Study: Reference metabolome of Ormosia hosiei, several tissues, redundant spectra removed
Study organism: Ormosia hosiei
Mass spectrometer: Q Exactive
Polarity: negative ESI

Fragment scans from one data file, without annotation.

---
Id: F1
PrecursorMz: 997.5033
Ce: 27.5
ions:
  71.0127: 256
  72.9920: 29
  73.0283: 71
  75.0077: 93
  83.0128: 52
  85.0284: 171
  86.0001: 11
  87.0076: 71
  87.0441: 19
  89.0234: 70
  93.0337: 12
  95.0128: 34
  96.9591: 62
  97.0285: 16
  99.0077: 133
  101.0235: 123
  103.0392: 21
  108.0211: 14
  113.0235: 116
  115.0392: 18
  119.0343: 23
  119.0494: 30
  121.0288: 12
  125.0238: 30
  131.0341: 45
  135.0444: 19
  143.0345: 43
  150.0319: 12
  151.0030: 14
  161.0454: 19
  165.0549: 18
  205.0719: 26
  269.0466: 14
  271.0623: 15
  511.3440: 20
  997.5051: 999

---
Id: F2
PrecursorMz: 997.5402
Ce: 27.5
ions:
  69.0334: 10
  71.0127: 245
  72.9919: 21
  73.0283: 68
  75.0076: 98
  83.0128: 31
  85.0284: 194
  85.9997: 15
  87.0077: 66
  87.0441: 16
  89.0233: 29
  95.0129: 28
  99.0078: 139
  101.0234: 33
  103.0390: 10
  113.0235: 82
  115.0393: 19
  131.0343: 48
  143.0344: 39
  205.0711: 21
  395.1127: 10
  411.1451: 10
  439.3595: 9
  465.3740: 15
  701.4275: 8
  979.5224: 13
  997.5398: 999

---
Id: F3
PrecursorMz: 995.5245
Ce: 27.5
ions:
  71.0127: 215
  72.9919: 25
  73.0284: 49
  75.0076: 84
  83.0128: 44
  85.0284: 129
  86.0000: 16
  87.0077: 77
  87.0441: 21
  89.0234: 57
  95.0128: 35
  97.0285: 7
  99.0078: 91
  101.0234: 89
  103.0392: 21
  111.0078: 7
  113.0236: 97
  115.0394: 18
  119.0340: 14
  125.0235: 10
  131.0342: 41
  143.0343: 43
  145.0498: 7
  157.0136: 7
  161.0454: 11
  163.0604: 16
  205.0714: 32
  395.1140: 47
  509.3603: 18
  511.3809: 8
  557.1694: 13
  579.4062: 8
  669.4001: 8
  977.5121: 17
  995.5240: 999

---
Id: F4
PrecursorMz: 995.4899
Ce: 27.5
ions:
  69.0335: 15
  71.0127: 285
  72.9919: 29
  73.0283: 72
  75.0076: 106
  82.9529: 12
  83.0127: 31
  84.9501: 22
  85.0284: 186
  85.9998: 13
  87.0077: 83
  87.0440: 23
  89.0234: 57
  93.0335: 10
  95.0129: 42
  96.9591: 22
  97.0286: 13
  99.0078: 131
  101.0234: 107
  103.0391: 16
  109.0285: 11
  113.0236: 127
  115.0393: 24
  119.0341: 14
  125.0235: 21
  131.0342: 51
  137.0236: 10
  143.0344: 43
  151.0030: 11
  157.0133: 12
  163.0602: 14
  205.0714: 22
  509.3270: 28
  579.3701: 12
  977.4800: 23
  995.4881: 999

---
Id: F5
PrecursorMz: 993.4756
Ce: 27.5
ions:
  79.9563: 50
  96.9591: 999

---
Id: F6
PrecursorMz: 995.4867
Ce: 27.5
ions:
  69.0334: 10
  71.0127: 273
  72.9919: 30
  73.0283: 74
  75.0076: 108
  82.9529: 10
  83.0127: 41
  84.9500: 21
  85.0284: 188
  85.9998: 17
  87.0077: 87
  87.0441: 26
  89.0233: 55
  95.0129: 45
  96.9592: 22
  97.0285: 15
  99.0078: 138
  101.0235: 114
  103.0392: 18
  109.0284: 13
  113.0235: 130
  115.0394: 23
  119.0340: 16
  125.0234: 22
  131.0342: 50
  135.0442: 13
  137.0236: 14
  143.0342: 52
  157.0138: 12
  161.0448: 10
  163.0607: 20
  205.0711: 28
  509.3296: 31
  579.3705: 12
  977.4802: 27
  995.4879: 999

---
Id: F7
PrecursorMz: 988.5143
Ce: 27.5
ions:
  71.0127: 134
  73.0283: 41
  75.0077: 55
  85.0284: 80
  87.0077: 46
  89.0234: 43
  99.0078: 52
  101.0235: 71
  113.0235: 57
  143.0345: 38
  925.5185: 999
  926.5225: 172

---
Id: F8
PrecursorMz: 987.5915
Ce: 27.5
ions:
  265.2178: 40
  311.2234: 999
  312.2269: 77

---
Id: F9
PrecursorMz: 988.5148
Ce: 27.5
ions:
  71.0127: 173
  73.0283: 55
  75.0076: 73
  85.0284: 109
  87.0077: 55
  89.0234: 40
  95.0129: 32
  99.0078: 77
  101.0235: 77
  113.0235: 82
  131.0342: 41
  143.0344: 49
  925.5181: 999
  926.5214: 204

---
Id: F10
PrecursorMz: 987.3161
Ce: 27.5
ions:
  71.0127: 74
  83.0128: 287
  85.0284: 27
  97.0285: 47
  101.0235: 79
  113.0236: 35
  125.0237: 185
  148.0161: 52
  245.0656: 37
  323.0565: 44
  325.0739: 27
  335.0579: 27
  337.1096: 58
  349.1091: 115
  353.0674: 43
  363.1255: 28
  367.1197: 308
  368.1231: 28
  378.1101: 28
  379.1198: 62
  380.1275: 32
  381.1366: 66
  391.1200: 62
  395.1143: 292
  396.1220: 599
  397.1260: 67
  409.1301: 247
  410.1372: 172
  411.1456: 547
  412.1503: 56
  573.1989: 307
  574.2033: 30
  615.2096: 223
  657.2211: 99
  861.2850: 99
  987.3158: 999

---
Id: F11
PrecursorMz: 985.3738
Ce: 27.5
ions:
  71.0127: 69
  83.0127: 32
  85.0283: 36
  93.0336: 58
  96.9592: 64
  101.0237: 35
  121.0288: 71
  122.0366: 153
  125.0236: 71
  137.0235: 58
  149.0238: 231
  150.0316: 999
  151.0029: 78
  151.0387: 45
  164.0475: 49
  165.0552: 955
  166.0267: 211
  166.0579: 34
  177.0190: 53
  179.0707: 46
  180.0421: 81
  181.0503: 311
  195.0661: 672
  205.0511: 37
  387.1000: 39
  387.1514: 52
  402.1324: 44
  417.1563: 229
  565.2089: 61
  613.2317: 78
  627.2466: 253
  628.2512: 36
  775.2967: 84
  805.3110: 33
  823.3197: 262
  824.3153: 45

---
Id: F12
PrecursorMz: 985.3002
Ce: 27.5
ions:
  71.0126: 109
  83.0127: 999
  85.0284: 72
  97.0285: 52
  99.0442: 31
  101.0234: 323
  113.0235: 119
  125.0236: 234
  143.0343: 52
  161.0450: 114
  227.0556: 35
  245.0668: 581
  365.1037: 32
  366.1107: 33
  371.0987: 123
  378.1115: 43
  393.0992: 32
  394.1065: 206
  409.1299: 618
  410.1335: 52
  571.1832: 86
  613.1933: 52
  655.2043: 34

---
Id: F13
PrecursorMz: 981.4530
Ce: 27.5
ions:
  139.1122: 51
  153.1280: 31
  191.1804: 52
  247.2070: 42
  293.2130: 999
  294.2162: 58
  614.2029: 59
  981.4528: 427

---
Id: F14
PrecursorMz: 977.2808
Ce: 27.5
ions:
  69.0334: 55
  71.0127: 197
  73.0285: 87
  83.0128: 186
  85.0285: 142
  89.0234: 46
  93.0336: 36
  95.0129: 32
  97.0286: 169
  99.0078: 157
  99.0442: 167
  101.0235: 262
  109.0288: 38
  113.0236: 177
  125.0237: 999
  137.0241: 52
  143.0344: 50
  152.0106: 49
  161.0454: 102
  245.0671: 146
  335.0568: 44
  371.0989: 166
  401.1105: 189
  419.1206: 472
  425.0880: 80
  431.1212: 90
  443.1185: 89
  455.0991: 32
  461.1313: 353
  501.1618: 71
  503.1427: 83
  545.1320: 224
  563.1629: 107
  605.1700: 49
  977.2802: 268

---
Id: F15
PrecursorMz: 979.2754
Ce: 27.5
ions:
  71.0126: 36
  83.0127: 126
  93.0335: 65
  107.0129: 237
  119.0494: 386
  125.0236: 142
  145.0289: 49
  151.0030: 999
  165.0186: 45
  177.0189: 86
  227.0714: 36
  271.0617: 851
  272.0653: 48
  313.0716: 35
  427.0900: 34
  445.1026: 35
  487.1131: 41
  547.1467: 160
  565.1567: 529
  566.1600: 56
  607.1678: 906
  608.1713: 90

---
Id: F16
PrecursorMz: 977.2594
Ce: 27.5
ions:
  97.0285: 43
  99.0442: 118
  101.0234: 40
  117.0337: 125
  125.0237: 267
  173.0240: 53
  215.0351: 32
  305.0461: 60
  306.0536: 42
  307.0618: 75
  335.0568: 303
  365.0673: 63
  425.0886: 589
  426.0918: 58
  431.1202: 60
  455.0995: 68
  545.1313: 999
  546.1349: 113

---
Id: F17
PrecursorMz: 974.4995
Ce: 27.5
ions:
  71.0127: 154
  73.0283: 43
  75.0076: 86
  85.0284: 124
  87.0076: 38
  99.0077: 72
  113.0235: 66
  131.0341: 48
  143.0343: 43
  911.5023: 999
  912.5059: 165

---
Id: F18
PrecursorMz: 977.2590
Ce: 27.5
ions:
  97.0284: 40
  99.0442: 110
  101.0235: 46
  117.0337: 137
  125.0237: 248
  173.0239: 49
  215.0348: 31
  217.0141: 31
  305.0460: 58
  306.0537: 39
  307.0617: 71
  335.0569: 238
  365.0673: 69
  425.0885: 830
  426.0921: 64
  431.1194: 51
  545.1312: 999
  546.1345: 105

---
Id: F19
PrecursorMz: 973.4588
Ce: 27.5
ions:
  71.0127: 213
  73.0283: 56
  75.0076: 84
  83.0127: 32
  85.0284: 121
  87.0077: 61
  89.0234: 64
  95.0127: 33
  99.0078: 96
  101.0234: 101
  113.0236: 102
  131.0342: 42
  143.0343: 53
  205.0715: 40
  451.3229: 37
  937.4820: 999
  938.4854: 215

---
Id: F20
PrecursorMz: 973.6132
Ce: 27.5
ions:
  71.0126: 247
  85.0235: 182
  92.1094: 192
  113.0242: 183
  151.1737: 230
  199.1648: 201
  255.2328: 999
  277.2180: 622
  348.3425: 224
  397.1347: 393

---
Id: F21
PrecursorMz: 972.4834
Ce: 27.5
ions:
  71.0127: 173
  73.0283: 42
  75.0076: 75
  85.0284: 133
  87.0077: 43
  99.0078: 72
  113.0236: 70
  131.0341: 51
  143.0344: 39
  909.4871: 999
  910.4907: 232

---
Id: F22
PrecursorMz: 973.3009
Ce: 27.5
ions:
  71.0127: 85
  83.0127: 183
  85.0284: 34
  97.0286: 28
  101.0234: 60
  113.0238: 34
  125.0236: 157
  174.0313: 26
  202.0268: 73
  239.0724: 24
  251.0714: 34
  267.0662: 38
  279.0670: 27
  280.0378: 27
  281.0457: 36
  282.0539: 60
  295.0616: 111
  296.0694: 240
  297.0767: 93
  307.0615: 48
  308.0694: 168
  309.0768: 83
  325.0725: 51
  326.0799: 116
  327.0877: 142
  379.1198: 53
  396.1215: 74
  397.1299: 470
  398.1339: 39
  489.1414: 44
  531.1520: 27
  559.1835: 170
  601.1933: 129
  643.2057: 52
  847.2708: 41
  973.2997: 999

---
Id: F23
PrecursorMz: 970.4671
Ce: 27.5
ions:
  71.0127: 217
  73.0283: 62
  75.0076: 89
  85.0284: 158
  87.0077: 48
  99.0078: 96
  113.0236: 90
  131.0342: 56
  143.0343: 45
  907.4717: 999
  908.4746: 180

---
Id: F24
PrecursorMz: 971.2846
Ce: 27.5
ions:
  125.0237: 44
  245.0667: 31
  377.1037: 42
  395.1142: 999
  396.1177: 97
  557.1675: 133
  599.1787: 91

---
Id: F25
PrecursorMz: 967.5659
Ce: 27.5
ions:
  71.0127: 176
  73.0283: 31
  85.0285: 44
  87.0078: 39
  89.0234: 133
  97.0286: 37
  101.0235: 137
  113.0236: 77
  119.0341: 34
  125.0235: 47
  161.0450: 38
  179.0559: 32
  195.1388: 105
  221.1548: 70
  223.1340: 45
  235.0824: 51
  277.2178: 479
  291.1973: 235
  309.2078: 999
  310.2114: 57
  397.1359: 458
  415.1465: 136
  675.3613: 32

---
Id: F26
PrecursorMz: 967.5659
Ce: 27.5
ions:
  71.0127: 164
  85.0284: 47
  87.0077: 33
  89.0234: 121
  97.0285: 34
  101.0235: 105
  113.0235: 70
  125.0237: 48
  161.0449: 37
  179.0557: 39
  195.1388: 135
  221.1548: 79
  223.1340: 47
  235.0823: 49
  277.2178: 387
  278.2208: 34
  291.1973: 277
  309.2077: 999
  310.2111: 74
  397.1359: 317
  415.1465: 127

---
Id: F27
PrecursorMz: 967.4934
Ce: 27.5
ions:
  68.9969: 16
  71.0127: 317
  72.9919: 31
  73.0283: 85
  75.0076: 144
  83.0128: 41
  85.0285: 215
  85.9998: 16
  87.0077: 90
  87.0441: 19
  89.0233: 57
  95.0127: 34
  96.9594: 50
  99.0078: 151
  101.0235: 65
  108.0208: 13
  109.0287: 14
  113.0236: 137
  115.0394: 26
  119.0490: 16
  125.0235: 34
  131.0343: 72
  137.0598: 26
  143.0345: 54
  149.0235: 15
  150.0311: 15
  151.0030: 27
  151.0387: 15
  165.0552: 36
  166.0262: 15
  181.0505: 15
  205.0710: 23
  301.0706: 28
  511.3441: 18
  949.4828: 16
  967.4938: 999

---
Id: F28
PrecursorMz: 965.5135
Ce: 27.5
ions:
  68.9971: 26
  71.0127: 290
  72.9920: 28
  73.0283: 70
  75.0076: 135
  83.0127: 46
  85.0284: 212
  85.9998: 17
  87.0077: 97
  87.0442: 24
  89.0235: 36
  95.0130: 38
  96.9593: 23
  99.0079: 156
  101.0235: 45
  103.0392: 12
  113.0236: 136
  115.0029: 9
  115.0394: 20
  125.0237: 13
  131.0342: 52
  143.0344: 43
  157.0138: 11
  163.0602: 11
  205.0713: 23
  409.1274: 24
  509.3661: 13
  511.3802: 17
  625.4088: 23
  921.5237: 123
  922.5281: 20
  927.5266: 33
  947.5095: 14
  965.5135: 999

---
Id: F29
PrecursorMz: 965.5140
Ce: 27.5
ions:
  67.0178: 8
  68.9970: 21
  69.0334: 11
  71.0127: 250
  72.9919: 24
  73.0283: 63
  75.0076: 129
  83.0127: 31
  85.0284: 205
  85.9998: 16
  87.0077: 99
  87.0440: 24
  89.0234: 33
  95.0128: 29
  99.0078: 146
  101.0235: 29
  103.0389: 10
  113.0235: 113
  115.0393: 23
  131.0343: 58
  143.0343: 43
  145.0500: 10
  157.0133: 9
  163.0603: 10
  205.0716: 25
  439.3572: 8
  509.3609: 20
  511.3828: 23
  599.3965: 9
  625.4122: 37
  947.5060: 13
  965.5138: 999

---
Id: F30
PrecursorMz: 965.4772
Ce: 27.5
ions:
  68.9971: 20
  69.0333: 17
  71.0127: 342
  72.9920: 31
  73.0283: 95
  75.0076: 147
  83.0128: 58
  85.0284: 245
  85.9999: 23
  87.0077: 86
  87.0440: 23
  88.9870: 23
  89.0234: 39
  95.0129: 36
  96.9592: 40
  97.0286: 11
  99.0078: 168
  101.0235: 56
  103.0390: 15
  109.0286: 14
  113.0236: 125
  115.0391: 16
  125.0237: 18
  131.0343: 73
  143.0344: 52
  151.0030: 11
  157.0134: 13
  161.0236: 11
  163.0606: 15
  205.0719: 32
  396.1217: 16
  411.1446: 13
  509.3274: 27
  947.4708: 14
  965.4783: 999

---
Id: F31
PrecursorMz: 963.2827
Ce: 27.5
ions:
  71.0127: 79
  83.0128: 208
  101.0235: 57
  108.0208: 187
  109.0287: 90
  125.0236: 167
  151.0030: 89
  152.0109: 211
  153.0189: 103
  177.0189: 73
  253.0508: 87
  271.0621: 54
  299.0572: 47
  313.0682: 60
  315.0727: 275
  325.0723: 131
  327.0514: 53
  337.0715: 68
  339.0724: 68
  343.0831: 279
  355.0823: 71
  357.0991: 69
  367.0819: 81
  371.0779: 250
  372.0854: 497
  373.0902: 55
  383.0624: 86
  385.0934: 220
  386.1006: 163
  387.1089: 485
  388.1134: 50
  549.1627: 177
  591.1735: 135
  633.1838: 63
  837.2496: 54
  963.2781: 999

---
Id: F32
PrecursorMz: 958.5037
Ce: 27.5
ions:
  71.0127: 204
  73.0284: 60
  75.0077: 92
  85.0285: 157
  87.0077: 46
  99.0078: 87
  113.0236: 72
  131.0344: 51
  143.0343: 41
  895.5079: 999
  896.5109: 216

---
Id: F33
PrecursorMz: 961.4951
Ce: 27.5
ions:
  71.0127: 231
  73.0283: 60
  75.0076: 89
  83.0128: 35
  85.0284: 142
  87.0077: 69
  89.0234: 78
  95.0129: 38
  99.0078: 85
  101.0234: 113
  113.0236: 101
  131.0343: 46
  143.0343: 59
  205.0714: 44
  925.5182: 999
  926.5218: 220

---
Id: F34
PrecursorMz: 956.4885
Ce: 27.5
ions:
  71.0127: 194
  73.0284: 60
  75.0077: 97
  83.0128: 31
  85.0285: 162
  87.0078: 54
  89.0235: 31
  99.0079: 86
  101.0237: 31
  113.0235: 74
  131.0343: 60
  143.0344: 49
  893.4927: 999
  894.4960: 223

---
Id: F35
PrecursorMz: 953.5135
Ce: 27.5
ions:
  68.9970: 25
  69.0334: 14
  71.0127: 320
  72.9919: 35
  73.0284: 80
  75.0076: 122
  83.0127: 55
  85.0284: 182
  85.9999: 18
  87.0077: 91
  87.0440: 33
  89.0234: 97
  95.0129: 55
  96.9592: 35
  97.0287: 12
  99.0078: 127
  101.0235: 132
  103.0393: 32
  111.0078: 10
  113.0235: 112
  115.0394: 25
  119.0339: 19
  125.0234: 15
  131.0343: 54
  143.0344: 61
  145.0500: 14
  161.0455: 12
  163.0608: 30
  205.0710: 37
  467.3538: 36
  537.3981: 20
  935.5062: 18
  953.5134: 999

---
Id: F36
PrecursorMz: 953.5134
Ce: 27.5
ions:
  68.9970: 23
  69.0333: 17
  71.0127: 347
  72.9920: 35
  73.0283: 97
  75.0076: 166
  83.0128: 54
  85.0284: 245
  85.9998: 18
  87.0078: 100
  87.0441: 21
  88.0974: 11
  89.0236: 66
  95.0129: 62
  96.9590: 42
  99.0078: 143
  101.0235: 134
  103.0392: 22
  113.0235: 150
  115.0389: 24
  116.9278: 17
  119.0346: 22
  125.0234: 20
  131.0342: 54
  139.0028: 11
  143.0346: 63
  145.0500: 16
  161.0451: 13
  163.0603: 25
  205.0721: 46
  337.8340: 12
  467.3521: 50
  537.3941: 16
  633.6885: 12
  935.5052: 20
  953.5142: 999

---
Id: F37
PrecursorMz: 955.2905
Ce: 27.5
ions:
  71.0127: 136
  73.0284: 34
  83.0128: 999
  85.0284: 86
  97.0285: 42
  101.0235: 286
  113.0236: 124
  125.0237: 210
  143.0344: 45
  161.0450: 110
  245.0669: 496
  361.1086: 35
  371.0991: 96
  379.1195: 747
  380.1223: 70
  541.1725: 61
  625.1937: 52

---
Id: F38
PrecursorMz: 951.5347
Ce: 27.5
ions:
  68.9969: 22
  69.0335: 9
  71.0127: 299
  72.9920: 36
  73.0283: 64
  75.0077: 121
  83.0128: 37
  85.0285: 184
  85.9998: 22
  87.0078: 93
  87.0441: 23
  89.0234: 75
  95.0127: 49
  97.0286: 11
  99.0078: 106
  101.0235: 123
  103.0394: 30
  113.0236: 107
  115.0392: 25
  119.0340: 16
  125.0237: 11
  131.0343: 46
  143.0345: 68
  145.0503: 10
  161.0451: 13
  163.0606: 17
  205.0713: 43
  247.0818: 9
  465.3743: 37
  535.4193: 13
  933.5270: 18
  951.5351: 999

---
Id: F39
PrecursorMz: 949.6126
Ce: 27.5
ions:
  71.0127: 135
  85.0285: 37
  87.0078: 32
  89.0234: 125
  101.0234: 100
  113.0236: 54
  119.0341: 34
  125.0235: 53
  195.1388: 132
  235.0823: 52
  255.2334: 315
  277.2177: 117
  295.2285: 999
  296.2318: 74
  397.1360: 626
  415.1467: 174
  653.3776: 83

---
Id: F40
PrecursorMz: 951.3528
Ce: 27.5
ions:
  137.0238: 90
  151.0031: 146
  166.0267: 641
  167.0336: 42
  181.0502: 902
  182.0537: 31
  205.0504: 42
  221.0818: 56
  372.1227: 47
  387.1079: 111
  387.1470: 143
  402.1327: 137
  417.1562: 481
  418.1597: 41
  597.2363: 52
  627.2459: 999
  628.2490: 131
